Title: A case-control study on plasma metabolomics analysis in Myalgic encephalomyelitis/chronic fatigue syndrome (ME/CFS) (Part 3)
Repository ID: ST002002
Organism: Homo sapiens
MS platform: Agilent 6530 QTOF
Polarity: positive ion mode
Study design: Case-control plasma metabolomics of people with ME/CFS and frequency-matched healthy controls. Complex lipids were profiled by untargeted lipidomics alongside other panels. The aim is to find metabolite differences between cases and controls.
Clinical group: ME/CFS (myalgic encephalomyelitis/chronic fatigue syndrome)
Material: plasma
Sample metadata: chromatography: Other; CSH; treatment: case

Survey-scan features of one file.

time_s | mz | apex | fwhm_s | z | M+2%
708 | 323.199 | 2.8e3 | 6 | - | -
708 | 254.823 | 2.7e3 | 8 | - | -
708 | 450.359 | 2.6e3 | 3 | - | -
709 | 908.859 | 8.4e3 | 6 | 1 | 20
709 | 435.320 | 5.1e3 | 53 | 1 | -
709 | 978.939 | 4.2e3 | 7 | 1 | -
709 | 745.615 | 2.9e3 | 3 | - | -
709 | 739.711 | 2.8e3 | 5 | - | -
709 | 548.923 | 2.6e3 | 6 | - | -
709 | 187.058 | 4.4e3 | 23 | - | -
709 | 560.949 | 3.1e3 | 10 | - | -
709 | 506.421 | 2.4e3 | 5 | - | -
710 | 768.750 | 2.8e3 | 5 | - | -
710 | 739.718 | 2.2e3 | 5 | - | -
710 | 797.780 | 3.8e3 | 7 | - | -
710 | 992.946 | 2.8e3 | 6 | 1 | -
710 | 440.215 | 2.6e3 | 13 | - | -
711 | 195.124 | 3.0e3 | 12 | - | -
711 | 300.145 | 4.8e3 | 14 | - | -
711 | 533.909 | 3.6e3 | 7 | - | -
711 | 426.205 | 2.7e3 | 8 | - | -
712 | 960.869 | 3.7e3 | 6 | 1 | -
712 | 275.276 | 3.2e3 | 25 | - | -
712 | 300.289 | 2.8e3 | 5 | - | -
712 | 979.932 | 2.2e3 | 6 | - | -
712 | 138.906 | 4.3e3 | 9 | - | -
712 | 199.174 | 3.9e3 | 12 | - | -
712 | 934.880 | 3.6e3 | 3 | 1 | -
712 | 782.764 | 3.4e3 | 6 | - | -
712 | 811.801 | 2.8e3 | 9 | - | -
712 | 338.090 | 2.3e3 | 5 | - | -
713 | 198.862 | 3.0e3 | 15 | - | -
714 | 453.228 | 4.6e3 | 23 | - | -
714 | 494.412 | 3.6e3 | 6 | - | -
714 | 256.819 | 3.7e3 | 9 | - | -
715 | 254.242 | 3.7e3 | 10 | - | -
715 | 140.903 | 2.8e3 | 37 | - | -
715 | 338.095 | 2.8e3 | 3 | - | -
715 | 265.150 | 2.2e3 | 6 | - | -
716 | 254.825 | 2.6e3 | 3 | - | -
